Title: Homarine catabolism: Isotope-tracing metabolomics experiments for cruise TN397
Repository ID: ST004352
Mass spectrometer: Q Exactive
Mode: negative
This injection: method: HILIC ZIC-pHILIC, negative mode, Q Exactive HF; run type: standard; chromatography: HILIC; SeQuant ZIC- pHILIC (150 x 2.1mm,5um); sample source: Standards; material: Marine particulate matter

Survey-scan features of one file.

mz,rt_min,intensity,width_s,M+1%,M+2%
76.9868,0.78,6.3e5,4,-,-
61.0165,0.88,1.3e6,5,3,-
61.0175,0.91,6.0e5,13,8,-
120.0557,1.03,7.0e5,8,-,-
61.0007,1.15,5.8e5,62,-,-
61.9871,1.16,4.3e6,11,-,-
298.9432,1.23,1.3e6,7,6,7
61.9871,1.26,4.3e6,9,-,-
83.0239,1.32,7.0e6,4,3,-
107.0352,1.32,4.3e6,4,4,-
91.0290,1.32,3.2e6,7,5,-
92.0243,1.32,2.1e6,6,-,-
81.0446,1.32,1.9e6,4,-,-
121.0509,1.32,1.8e6,4,-,-
68.0130,1.32,1.7e6,4,-,-
66.0085,1.32,1.7e6,4,-,-
145.0511,1.32,1.6e6,4,6,-
131.0353,1.32,1.4e6,4,-,-
120.0557,1.32,1.4e6,7,-,-
136.0507,1.32,1.3e6,4,-,-
124.0506,1.32,1.3e6,4,-,-
111.0553,1.32,1.1e6,4,-,-
110.0349,1.32,1.1e6,4,-,-
122.0349,1.32,1.1e6,4,-,-
133.0510,1.32,1.0e6,7,-,-
148.0507,1.32,9.4e5,4,6,-
95.0240,1.32,9.0e5,4,-,-
163.0618,1.32,8.8e5,4,-,-
134.0350,1.32,8.4e5,4,-,-
123.0553,1.32,8.3e5,6,-,-
147.0668,1.32,8.1e5,4,-,-
138.0664,1.32,7.4e5,4,-,-
150.0665,1.32,6.8e5,4,-,-
107.0240,1.32,6.4e5,4,-,-
108.0556,1.32,6.3e5,4,-,-
159.0669,1.32,6.0e5,5,-,-
67.0289,1.32,5.8e5,4,-,-
135.0666,1.32,5.5e5,4,-,-
149.0460,1.32,5.3e5,4,-,-
61.9871,1.39,4.3e6,7,-,-
157.1226,1.39,2.1e6,5,10,-
61.0175,1.41,6.2e5,6,-,-
143.1068,1.45,1.7e6,5,9,-
61.0166,1.53,9.9e5,19,-,-
129.0911,1.55,1.1e6,6,6,-
112.9845,1.62,4.3e7,5,2,1
61.9871,1.62,5.0e6,28,-,-
61.0174,1.62,5.3e5,10,-,-
248.9733,1.64,3.2e7,530,2,-
135.0078,1.64,1.4e7,8,8,1
514.2847,1.64,1.0e7,13,29,4
181.0500,1.64,9.3e6,7,10,-
68.9946,1.64,3.7e6,5,-,-
91.0178,1.64,8.9e5,7,-,-
200.9626,1.64,7.9e5,5,-,-
153.0185,1.64,5.4e5,8,-,-
107.0433,1.70,8.9e5,28,-,-
115.0754,1.73,5.6e6,6,6,-
61.0165,1.73,1.0e6,10,-,-
61.0175,1.73,6.0e5,5,-,-
255.2331,1.76,8.0e5,401,-,-
61.0174,1.82,6.0e5,5,-,-
196.0281,1.84,7.0e5,5,-,-
61.9871,1.99,4.4e6,4,-,-
80.9640,2.01,9.5e5,51,-,-
61.9871,2.04,4.7e6,6,-,-
101.0597,2.05,1.2e6,5,6,-
80.9640,2.05,8.7e5,8,-,-
61.0166,2.07,8.6e5,7,-,-
132.0558,2.08,1.6e6,5,-,-
131.0354,2.08,1.4e6,5,-,-
145.0511,2.08,1.1e6,5,-,-
107.0433,2.08,1.0e6,12,6,-
105.0447,2.08,9.8e5,10,-,-
133.0510,2.08,9.7e5,5,-,-
136.0507,2.08,6.2e5,17,-,-
90.0086,2.08,6.0e5,5,-,-
122.0349,2.08,5.5e5,6,-,-
121.0285,2.21,1.1e7,5,7,-
93.0002,2.22,5.7e5,5,-,-
91.0210,2.24,7.1e6,5,-,-
61.0174,2.24,7.4e5,7,-,-
61.9871,2.25,4.5e6,36,-,-
124.0106,2.25,7.7e5,5,-,-
61.0008,2.25,7.3e5,11,-,-
123.0111,2.27,1.1e8,5,3,5
61.9952,2.27,8.4e6,1397,-,-
62.9961,2.27,6.2e6,1494,2,-
79.9562,2.27,3.1e6,5,-,-
144.0657,2.28,6.5e7,4,6,-
87.0440,2.28,2.2e6,4,-,-
74.0236,2.28,2.1e6,4,-,-
85.0283,2.28,1.3e6,5,-,-
156.0295,2.28,9.6e5,4,-,-
80.9640,2.28,8.9e5,16,-,-
201.0879,2.30,5.3e5,5,-,-
91.0290,2.37,1.1e6,5,-,-
80.9640,2.45,8.3e5,6,-,-
61.0166,2.53,6.9e5,7,-,-
80.9640,2.58,7.8e5,11,-,-
61.0165,2.67,6.5e5,5,-,-
92.0243,2.73,1.1e6,18,-,-
107.0433,2.76,6.8e5,32,-,-
80.9640,2.77,9.8e5,7,-,-
61.9871,2.79,4.1e6,5,-,-
130.0500,2.82,3.8e6,28,-,-
61.0174,2.82,5.8e5,12,-,-
120.0557,2.91,8.0e5,25,-,-
92.0243,2.97,1.1e6,5,5,-
80.9640,2.97,9.1e5,83,-,-
61.9871,3.03,4.4e6,24,-,-
65.0133,3.06,1.5e6,6,-,-
109.0284,3.09,1.8e6,16,-,-
152.0107,3.09,7.2e5,17,-,-
61.0173,3.09,6.0e5,6,-,-
125.0347,3.12,4.2e6,17,6,-
153.0185,3.15,2.1e7,17,8,1
108.0207,3.17,2.0e6,16,7,-
283.2645,3.23,6.0e5,401,-,-
110.9912,3.28,1.1e6,21,-,-
79.9562,3.28,1.0e6,20,-,-
91.0290,3.31,2.0e6,57,-,-
108.9954,3.34,2.3e7,20,2,-
61.0173,3.34,7.1e5,4,-,-
61.0172,3.44,1.0e6,4,-,-
92.0243,3.46,1.2e6,7,-,-
120.0557,3.46,8.8e5,17,10,-
148.0620,3.50,8.5e6,20,-,-
149.0654,3.57,5.7e5,20,-,-
130.0500,3.67,1.7e6,29,7,-
61.0172,3.67,7.8e5,8,-,-
275.9754,3.70,5.9e5,7,-,-
122.0349,3.72,7.4e5,3,-,-
90.0086,3.72,6.1e5,5,-,-
126.9040,3.73,4.7e7,7,-,-
83.0239,3.73,7.4e6,4,3,-
107.0352,3.73,4.0e6,5,5,-
91.0290,3.73,3.3e6,20,-,-
92.0243,3.73,2.3e6,5,-,-
81.0447,3.73,2.2e6,4,-,-
68.0130,3.73,1.8e6,4,-,-
132.0558,3.73,1.7e6,19,8,-
145.0511,3.73,1.6e6,5,-,-
66.0085,3.73,1.5e6,4,-,-
120.0557,3.73,1.4e6,5,-,-
136.0507,3.73,1.2e6,5,-,-
121.0509,3.73,1.2e6,5,-,-
111.0553,3.73,1.1e6,4,-,-
105.0447,3.73,1.1e6,30,-,-
124.0506,3.73,1.1e6,5,-,-
131.0354,3.73,1.0e6,5,-,-
110.0349,3.73,1.0e6,5,-,-
82.0287,3.73,9.9e5,5,-,-
95.0240,3.73,9.1e5,4,-,-
123.0554,3.73,8.9e5,19,-,-
148.0509,3.73,8.8e5,4,-,-
133.0510,3.73,8.4e5,31,-,-
134.0350,3.73,7.9e5,7,-,-
163.0618,3.73,7.5e5,4,-,-
150.0664,3.73,6.9e5,4,-,-
147.0668,3.73,6.9e5,8,-,-
108.0556,3.73,6.7e5,5,-,-
159.0669,3.73,6.1e5,4,-,-
107.0240,3.73,6.0e5,5,-,-
138.0664,3.73,5.6e5,4,-,-
75.0076,3.73,5.6e5,75,-,-
67.0289,3.73,5.6e5,4,-,-
188.9049,3.75,8.2e5,7,-,-
380.7143,3.75,7.5e5,6,-,-
61.0167,3.77,8.0e5,6,-,-
61.9871,3.80,1.8e7,8,-,-
166.0173,3.86,1.0e7,27,4,5
137.9396,3.87,8.8e5,158,-,-
111.0189,4.06,4.4e6,16,5,-
61.9871,4.09,4.4e6,9,-,-
61.0175,4.15,6.1e5,11,-,-
61.9871,4.17,4.6e6,10,-,-
61.0167,4.19,9.1e5,10,-,-
61.0166,4.40,7.9e5,5,-,-
92.0243,4.45,1.4e6,15,-,-
120.0557,4.46,7.7e5,11,-,-
61.9871,4.63,4.7e6,11,-,-
80.9640,4.63,9.5e5,24,-,-
76.9689,4.69,6.6e5,83,-,-
120.0557,4.71,8.6e5,16,-,-
61.0165,4.71,7.0e5,4,-,-
107.0433,4.72,8.1e5,33,-,-
80.9640,4.74,8.7e5,5,-,-
61.9871,4.78,4.5e6,9,-,-
61.0173,4.81,8.9e5,8,-,-
80.9640,4.83,7.7e5,15,-,-
61.9871,4.93,4.5e6,11,-,-
76.9869,4.96,6.3e5,4,-,-
61.0166,4.98,8.2e5,13,-,-
134.0463,5.01,7.2e6,29,5,-
61.0007,5.10,6.0e5,83,-,-
61.0174,5.10,5.5e5,6,-,-
328.0456,5.25,2.2e6,76,12,-
61.9871,5.33,4.7e6,19,-,-
122.0237,5.33,1.4e6,44,9,-
116.0343,5.45,2.4e6,39,-,-
61.0166,5.45,9.0e5,5,-,-
61.0167,5.51,8.7e5,16,-,-
83.0239,5.52,3.6e6,11,-,-
91.0290,5.52,2.7e6,78,-,-
65.0133,5.52,2.2e6,6,-,-
92.0243,5.52,1.8e6,12,-,-
107.0433,5.52,1.1e6,17,-,-
68.0130,5.52,9.5e5,11,-,-
76.9869,5.52,7.2e5,5,-,-
66.0085,5.52,6.5e5,4,-,-
82.0287,5.52,6.5e5,12,-,-
124.0506,5.52,6.0e5,4,-,-
95.0240,5.52,5.8e5,27,-,-
122.0350,5.52,5.6e5,11,-,-
74.0236,5.54,5.6e5,46,-,-
61.9871,5.56,4.5e6,9,-,-
107.0352,5.60,4.6e6,8,-,-
132.0558,5.60,1.9e6,15,-,-
120.0557,5.60,1.4e6,15,10,-
145.0511,5.60,1.4e6,15,8,-
131.0354,5.60,1.3e6,8,-,-
121.0510,5.60,1.1e6,15,-,-
133.0510,5.60,1.1e6,15,-,-
134.0350,5.60,8.6e5,8,-,-
124.0506,5.60,8.5e5,15,-,-
148.0508,5.60,8.0e5,15,6,-
163.0618,5.60,7.8e5,15,-,-
147.0668,5.60,7.5e5,9,-,-
90.0087,5.60,6.1e5,9,-,-
108.0556,5.60,5.3e5,11,-,-
61.9871,5.71,4.1e6,4,-,-
137.9396,5.78,1.3e6,126,-,-
95.9791,5.80,6.4e5,102,-,-
61.9871,5.81,4.5e6,12,-,-
80.9640,5.83,8.2e5,75,-,-
92.0243,5.86,1.4e6,33,6,-
61.0174,5.89,7.3e5,11,-,-
135.9442,5.90,3.4e6,141,-,-
124.9904,5.95,2.0e7,16,2,4
61.9871,5.95,4.2e6,9,-,-
61.0166,5.95,1.3e6,5,-,-
61.9871,6.15,4.4e6,24,-,-
82.0287,6.25,5.3e5,42,-,-
80.9640,6.34,9.4e5,82,-,-
61.0166,6.42,6.9e5,4,-,-
124.0506,6.45,1.5e6,20,-,-
111.0189,6.49,2.6e6,24,-,-
243.0623,6.51,2.2e6,23,10,-
135.0302,6.52,1.1e6,5,-,-
61.0166,6.52,6.8e5,7,-,-
130.0864,6.54,2.1e6,29,7,-
95.9790,6.54,6.0e5,18,-,-
61.9871,6.55,4.1e6,24,-,-
292.1041,6.62,1.3e6,54,-,-
135.0303,6.68,4.4e6,16,6,-
107.0352,6.74,2.9e6,5,5,-
132.0558,6.74,1.3e6,6,-,-
61.0166,6.75,6.9e5,13,-,-
61.0174,6.75,5.3e5,11,-,-
80.9157,6.77,6.0e5,11,-,-
61.0166,7.09,7.2e5,5,-,-
138.0221,7.13,9.6e6,13,-,-
95.9790,7.15,6.7e5,40,-,-
61.9871,7.16,3.8e6,17,-,-
132.0558,7.22,1.0e6,17,-,-
166.0536,7.37,2.6e6,614,7,-
61.9871,7.39,3.8e6,6,-,-
155.0012,7.59,1.7e7,12,3,4
110.0349,7.62,1.2e6,14,-,-
91.0290,7.62,1.1e6,21,-,-
95.9790,7.65,7.1e5,31,-,-
61.9871,7.71,3.2e6,11,-,-
172.9573,7.77,6.6e5,15,-,-
61.9871,7.80,3.1e6,5,-,-
61.0166,7.90,8.7e5,10,-,-
61.0175,7.94,5.8e5,9,-,-
80.9640,7.96,8.3e5,19,-,-
293.1147,7.98,2.7e6,26,17,-
96.9687,7.98,7.3e5,14,-,-
182.0123,7.98,5.8e5,12,-,-
266.0898,8.06,4.5e6,16,11,-
80.9640,8.07,8.6e5,16,-,-
61.9871,8.12,3.1e6,22,-,-
91.0290,8.15,9.3e5,23,-,-
121.0495,8.18,2.8e6,12,5,-
61.9871,8.24,3.2e6,9,-,-
154.0172,8.28,1.2e7,14,3,1
61.0007,8.28,5.9e5,101,-,-
107.0352,8.31,1.6e6,8,5,-
91.0290,8.31,9.5e5,8,-,-
80.9640,8.39,6.7e5,5,-,-
96.9763,8.40,5.6e5,51,-,-
61.9871,8.42,3.1e6,5,-,-
80.9640,8.45,1.3e6,94,-,-
95.9790,8.48,8.4e5,54,-,-
91.0290,8.50,1.2e6,6,-,-
172.9573,8.59,1.3e6,24,-,-
107.0352,8.63,3.7e6,4,4,-
91.0290,8.63,1.3e6,42,-,-
132.0558,8.63,1.3e6,5,6,-
121.0510,8.63,1.0e6,3,-,-
120.0556,8.63,7.4e5,5,-,-
145.0511,8.63,6.8e5,5,-,-
133.0510,8.63,5.6e5,5,-,-
122.0349,8.63,5.3e5,5,-,-
61.0168,8.65,8.5e5,4,-,-
76.9689,8.74,1.0e6,467,-,-
110.0349,8.75,5.8e5,18,-,-
242.0783,8.77,2.8e6,13,10,-
121.0511,8.83,5.6e5,5,-,-
391.5717,8.86,1.2e6,15,30,-
61.0166,8.86,8.0e5,14,-,-
455.0978,8.88,5.3e5,27,-,-
227.0449,8.89,7.1e5,24,21,-
124.0064,8.94,1.3e7,14,2,4
135.0290,9.01,9.3e6,12,5,-
61.0167,9.03,8.7e5,5,-,-
61.9871,9.04,2.5e6,4,-,-
61.9871,9.16,2.5e6,7,-,-
94.9795,9.26,1.6e7,502,-,-
124.0063,9.27,6.5e5,5,-,-
61.9871,9.29,2.6e6,9,-,-
239.1149,9.36,2.6e6,14,-,-
61.9871,9.41,2.7e6,9,-,-
79.9562,9.47,6.0e5,12,-,-
160.0608,9.48,7.9e6,9,6,-
142.0501,9.48,1.2e6,11,7,-
116.0706,9.48,6.3e5,10,-,-
139.9598,9.50,3.5e6,10,-,-
171.9321,9.50,7.3e5,12,-,-
140.9577,9.50,5.5e5,11,-,-
280.9290,9.50,5.4e5,9,-,-
91.0290,9.56,8.8e5,24,-,-
282.0846,9.59,2.5e6,14,-,-
95.9790,9.62,9.1e5,240,-,-
61.9871,9.73,2.5e6,24,-,-
154.0172,9.79,8.3e6,18,4,-
96.9763,9.88,5.6e5,6,-,-
61.0165,9.93,9.6e5,8,-,-
61.0174,9.96,7.3e5,5,-,-
141.0660,10.07,3.8e6,10,6,1
91.0290,10.10,8.9e5,30,-,-
91.0290,10.20,7.1e5,6,-,-
195.0506,10.25,7.9e6,11,6,-
80.9640,10.25,8.4e5,17,-,-
253.0930,10.41,3.1e6,11,10,2
96.9763,10.43,5.9e5,42,-,-
61.0174,10.50,5.3e5,8,-,-
80.9640,10.52,1.2e6,5,-,-
165.0186,10.53,8.2e5,9,9,-
118.0499,10.56,7.0e5,11,-,-
61.9871,10.58,2.3e6,20,-,-
91.0290,10.61,7.5e5,29,-,-
80.9640,10.67,1.0e6,9,-,-
61.9871,10.72,2.4e6,8,-,-
80.9640,10.78,9.0e5,5,-,-
61.0174,10.78,6.1e5,5,-,-
96.9763,10.78,5.8e5,38,-,-
181.0712,10.79,6.8e6,11,6,1
61.9871,10.88,2.3e6,16,-,-
61.0165,10.90,9.6e5,8,-,-
225.0991,10.93,1.4e6,29,-,-
146.0450,10.99,2.2e6,10,6,-
188.0559,11.01,1.0e7,11,7,1
346.0560,11.02,6.6e5,17,12,-
128.0343,11.02,6.4e5,6,7,-
91.0290,11.16,1.0e6,13,-,-
61.9871,11.17,2.3e6,10,-,-
138.0221,11.24,2.1e6,15,4,5
105.0447,11.25,5.4e5,15,-,-
152.0015,11.27,1.5e6,11,-,-
662.1026,11.28,5.6e5,26,-,-
61.9871,11.39,2.2e6,9,-,-
107.0352,11.39,2.2e6,7,-,-
132.0557,11.39,9.7e5,8,9,-
121.0509,11.39,6.6e5,6,-,-
91.0290,11.44,1.2e6,16,-,-
145.0511,11.44,6.5e5,8,-,-
172.9572,11.47,2.5e6,90,-,-
154.9465,11.47,7.2e5,90,-,-
96.9763,11.47,5.4e5,37,-,-
125.0169,11.55,8.1e5,12,8,-
91.0290,11.58,8.1e5,17,-,-
61.0166,11.60,7.2e5,15,-,-
80.9640,11.61,7.8e5,6,-,-
61.9871,11.71,2.3e6,10,-,-
116.9275,11.72,5.5e5,265,-,-
160.0607,11.74,1.3e6,12,7,-
91.0290,11.85,8.3e5,4,-,-
61.9871,11.88,2.1e6,5,-,-
156.0294,11.93,1.4e6,13,7,-
91.0290,11.96,8.3e5,10,-,-
61.0166,11.96,5.5e5,5,-,-
90.9702,11.97,6.2e5,33,-,-
129.0183,12.11,3.2e6,13,6,-
107.0352,12.11,1.4e6,40,-,-
91.0290,12.11,9.3e5,14,-,-
85.0283,12.13,1.2e6,13,6,-
61.0166,12.30,7.2e5,10,-,-
